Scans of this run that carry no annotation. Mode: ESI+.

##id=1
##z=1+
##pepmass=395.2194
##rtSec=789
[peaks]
1. m/z: 124.989 i: 18
2. m/z: 151.005 i: 19
3. m/z: 155.035 i: 10
4. m/z: 156.980 i: 40
5. m/z: 170.993 i: 14
6. m/z: 173.010 i: 17
7. m/z: 195.066 i: 19
8. m/z: 199.024 i: 23
9. m/z: 209.080 i: 13
10. m/z: 213.039 i: 17
11. m/z: 255.155 i: 13
12. m/z: 257.106 i: 10
13. m/z: 295.892 i: 15
14. m/z: 313.168 i: 100

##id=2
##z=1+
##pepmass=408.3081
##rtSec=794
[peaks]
1. m/z: 81.018 i: 100
2. m/z: 94.026 i: 29
3. m/z: 95.033 i: 8
4. m/z: 109.047 i: 5
5. m/z: 122.057 i: 15
6. m/z: 136.072 i: 27
7. m/z: 151.095 i: 13
8. m/z: 164.105 i: 21
9. m/z: 178.120 i: 22
10. m/z: 206.151 i: 9
11. m/z: 221.175 i: 20
12. m/z: 248.161 i: 5
13. m/z: 250.179 i: 45
14. m/z: 266.173 i: 13

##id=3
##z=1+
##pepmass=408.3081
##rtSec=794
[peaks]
1. m/z: 81.019 i: 100
2. m/z: 81.042 i: 8
3. m/z: 81.066 i: 2
4. m/z: 155.084 i: 60
5. m/z: 192.137 i: 13
6. m/z: 193.779 i: 3
7. m/z: 268.169 i: 27

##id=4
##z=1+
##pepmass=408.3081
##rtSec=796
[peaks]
1. m/z: 121.101 i: 35
2. m/z: 150.090 i: 80
3. m/z: 192.137 i: 15
4. m/z: 221.173 i: 95
5. m/z: 249.177 i: 48
6. m/z: 249.206 i: 17
7. m/z: 250.177 i: 100
8. m/z: 266.176 i: 87
9. m/z: 278.207 i: 13
10. m/z: 285.180 i: 60
11. m/z: 321.128 i: 32
12. m/z: 362.300 i: 49
13. m/z: 362.338 i: 35
14. m/z: 406.294 i: 51

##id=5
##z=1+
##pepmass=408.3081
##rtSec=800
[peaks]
1. m/z: 81.017 i: 46
2. m/z: 94.026 i: 6
3. m/z: 179.131 i: 12
4. m/z: 206.118 i: 9
5. m/z: 206.150 i: 14
6. m/z: 221.175 i: 100
7. m/z: 235.189 i: 9
8. m/z: 248.163 i: 13
9. m/z: 249.169 i: 19
10. m/z: 250.177 i: 83
11. m/z: 266.172 i: 30
12. m/z: 294.168 i: 6
13. m/z: 362.304 i: 21
14. m/z: 408.306 i: 9

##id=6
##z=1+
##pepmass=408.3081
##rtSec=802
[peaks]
1. m/z: 81.018 i: 49
2. m/z: 94.026 i: 13
3. m/z: 117.959 i: 12
4. m/z: 136.072 i: 12
5. m/z: 164.104 i: 15
6. m/z: 178.120 i: 10
7. m/z: 206.152 i: 18
8. m/z: 220.167 i: 15
9. m/z: 221.174 i: 56
10. m/z: 222.182 i: 8
11. m/z: 248.161 i: 7
12. m/z: 250.177 i: 100
13. m/z: 266.173 i: 28
14. m/z: 294.166 i: 8

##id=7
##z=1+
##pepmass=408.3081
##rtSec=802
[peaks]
1. m/z: 81.018 i: 100
2. m/z: 94.026 i: 55
3. m/z: 95.034 i: 25
4. m/z: 98.105 i: 26
5. m/z: 136.073 i: 8
6. m/z: 147.078 i: 8
7. m/z: 150.089 i: 28
8. m/z: 165.112 i: 11
9. m/z: 178.120 i: 26
10. m/z: 206.150 i: 8
11. m/z: 221.176 i: 52
12. m/z: 250.177 i: 86
13. m/z: 266.173 i: 9
14. m/z: 285.187 i: 9

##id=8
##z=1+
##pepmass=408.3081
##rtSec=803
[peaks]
1. m/z: 81.017 i: 100
2. m/z: 94.026 i: 92
3. m/z: 239.141 i: 71
4. m/z: 322.207 i: 38

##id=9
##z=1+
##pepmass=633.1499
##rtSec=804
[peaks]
1. m/z: 156.044 i: 22
2. m/z: 175.148 i: 76
3. m/z: 175.178 i: 7
4. m/z: 175.203 i: 7
5. m/z: 359.071 i: 60
6. m/z: 443.204 i: 32
7. m/z: 547.833 i: 31
8. m/z: 629.104 i: 17
9. m/z: 633.151 i: 100

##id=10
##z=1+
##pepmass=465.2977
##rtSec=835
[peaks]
1. m/z: 170.993 i: 25
2. m/z: 184.076 i: 10
3. m/z: 194.055 i: 21
4. m/z: 194.091 i: 2
5. m/z: 355.224 i: 100
6. m/z: 355.296 i: 3

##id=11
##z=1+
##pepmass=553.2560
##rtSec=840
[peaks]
1. m/z: 43.902 i: 1
2. m/z: 74.960 i: 2
3. m/z: 116.989 i: 2
4. m/z: 122.096 i: 6
5. m/z: 343.758 i: 1
6. m/z: 419.181 i: 26
7. m/z: 419.402 i: 2
8. m/z: 420.315 i: 8
9. m/z: 553.257 i: 100

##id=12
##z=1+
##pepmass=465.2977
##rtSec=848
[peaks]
1. m/z: 185.179 i: 10
2. m/z: 186.863 i: 50
3. m/z: 357.242 i: 100
4. m/z: 465.295 i: 50

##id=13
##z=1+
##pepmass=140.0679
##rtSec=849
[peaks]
1. m/z: 55.020 i: 97
2. m/z: 96.078 i: 48
3. m/z: 108.080 i: 100
4. m/z: 108.125 i: 8
5. m/z: 140.066 i: 70

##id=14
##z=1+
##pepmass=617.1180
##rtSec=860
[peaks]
1. m/z: 278.335 i: 18
2. m/z: 335.254 i: 44
3. m/z: 335.291 i: 3
4. m/z: 375.305 i: 19
5. m/z: 462.209 i: 15
6. m/z: 617.120 i: 100

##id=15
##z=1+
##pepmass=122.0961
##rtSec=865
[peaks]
1. m/z: 122.059 i: 13
2. m/z: 122.096 i: 100
3. m/z: 122.119 i: 7
4. m/z: 122.146 i: 1

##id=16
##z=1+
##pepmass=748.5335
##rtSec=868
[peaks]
1. m/z: 130.064 i: 14
2. m/z: 261.913 i: 10
3. m/z: 317.268 i: 1
4. m/z: 711.243 i: 3
5. m/z: 730.527 i: 5
6. m/z: 746.683 i: 3
7. m/z: 748.531 i: 100

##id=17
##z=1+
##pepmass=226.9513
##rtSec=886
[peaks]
1. m/z: 90.976 i: 100
2. m/z: 100.975 i: 19
3. m/z: 158.962 i: 14

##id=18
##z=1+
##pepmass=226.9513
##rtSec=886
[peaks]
1. m/z: 90.976 i: 100
2. m/z: 97.325 i: 14
3. m/z: 99.968 i: 42

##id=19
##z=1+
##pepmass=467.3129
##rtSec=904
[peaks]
1. m/z: 90.975 i: 20
2. m/z: 91.015 i: 1
3. m/z: 107.111 i: 6
4. m/z: 358.063 i: 2
5. m/z: 369.239 i: 6
6. m/z: 424.334 i: 4
7. m/z: 427.407 i: 1
8. m/z: 428.658 i: 5
9. m/z: 437.301 i: 5
10. m/z: 467.309 i: 100

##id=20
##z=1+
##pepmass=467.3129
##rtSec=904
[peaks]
1. m/z: 211.111 i: 14
2. m/z: 313.867 i: 24
3. m/z: 398.984 i: 2
4. m/z: 407.251 i: 26
5. m/z: 467.312 i: 100

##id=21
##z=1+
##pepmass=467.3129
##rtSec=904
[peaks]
1. m/z: 232.857 i: 24
2. m/z: 271.004 i: 9
3. m/z: 439.341 i: 42
4. m/z: 467.311 i: 100

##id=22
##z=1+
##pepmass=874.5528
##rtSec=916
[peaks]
1. m/z: 86.096 i: 27
2. m/z: 95.086 i: 12
3. m/z: 109.100 i: 4
4. m/z: 123.115 i: 11
5. m/z: 146.981 i: 44
6. m/z: 601.531 i: 5
7. m/z: 623.501 i: 100
8. m/z: 624.504 i: 10
9. m/z: 716.532 i: 4
10. m/z: 747.426 i: 6
11. m/z: 747.493 i: 67
12. m/z: 748.500 i: 20
13. m/z: 806.569 i: 68
14. m/z: 806.705 i: 5

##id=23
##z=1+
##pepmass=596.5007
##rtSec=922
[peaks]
1. m/z: 59.060 i: 55
2. m/z: 62.078 i: 11
3. m/z: 108.057 i: 4
4. m/z: 125.044 i: 76
5. m/z: 125.098 i: 2
6. m/z: 126.111 i: 25
7. m/z: 453.234 i: 41
8. m/z: 474.111 i: 5
9. m/z: 593.750 i: 12
10. m/z: 596.501 i: 100

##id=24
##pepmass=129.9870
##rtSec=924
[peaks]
1. m/z: 71.059 i: 100
2. m/z: 71.096 i: 3
3. m/z: 85.997 i: 97
4. m/z: 88.041 i: 68
5. m/z: 116.849 i: 3

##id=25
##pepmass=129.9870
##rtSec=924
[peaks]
1. m/z: 44.012 i: 73
2. m/z: 85.996 i: 100
3. m/z: 92.391 i: 23

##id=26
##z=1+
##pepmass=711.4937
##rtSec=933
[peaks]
1. m/z: 59.060 i: 40
2. m/z: 693.387 i: 5
3. m/z: 711.494 i: 100

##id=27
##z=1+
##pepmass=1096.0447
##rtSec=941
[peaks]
1. m/z: 387.867 i: 1
2. m/z: 559.516 i: 64
3. m/z: 560.520 i: 5
4. m/z: 815.473 i: 1
5. m/z: 1096.041 i: 100

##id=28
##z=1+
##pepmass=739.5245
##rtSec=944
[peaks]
1. m/z: 59.059 i: 65
2. m/z: 205.075 i: 2
3. m/z: 383.464 i: 5
4. m/z: 569.699 i: 4
5. m/z: 699.413 i: 8
6. m/z: 736.304 i: 5
7. m/z: 739.526 i: 100

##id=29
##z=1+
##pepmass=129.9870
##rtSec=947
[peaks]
1. m/z: 85.996 i: 100
2. m/z: 106.122 i: 38
3. m/z: 109.142 i: 7

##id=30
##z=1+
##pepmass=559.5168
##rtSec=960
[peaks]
1. m/z: 406.844 i: 6
2. m/z: 433.682 i: 7
3. m/z: 559.519 i: 100

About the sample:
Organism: Aspergillus section Flavi
MS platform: Agilent Quadrupole Time-of-Flight LC/MS
Study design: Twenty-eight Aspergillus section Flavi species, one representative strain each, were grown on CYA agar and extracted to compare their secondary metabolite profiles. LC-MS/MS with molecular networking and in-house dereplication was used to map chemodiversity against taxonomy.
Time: 7 days
Extract: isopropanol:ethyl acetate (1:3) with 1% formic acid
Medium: Czapek yeast agar (CYA)
Material: agar culture plugs
Project: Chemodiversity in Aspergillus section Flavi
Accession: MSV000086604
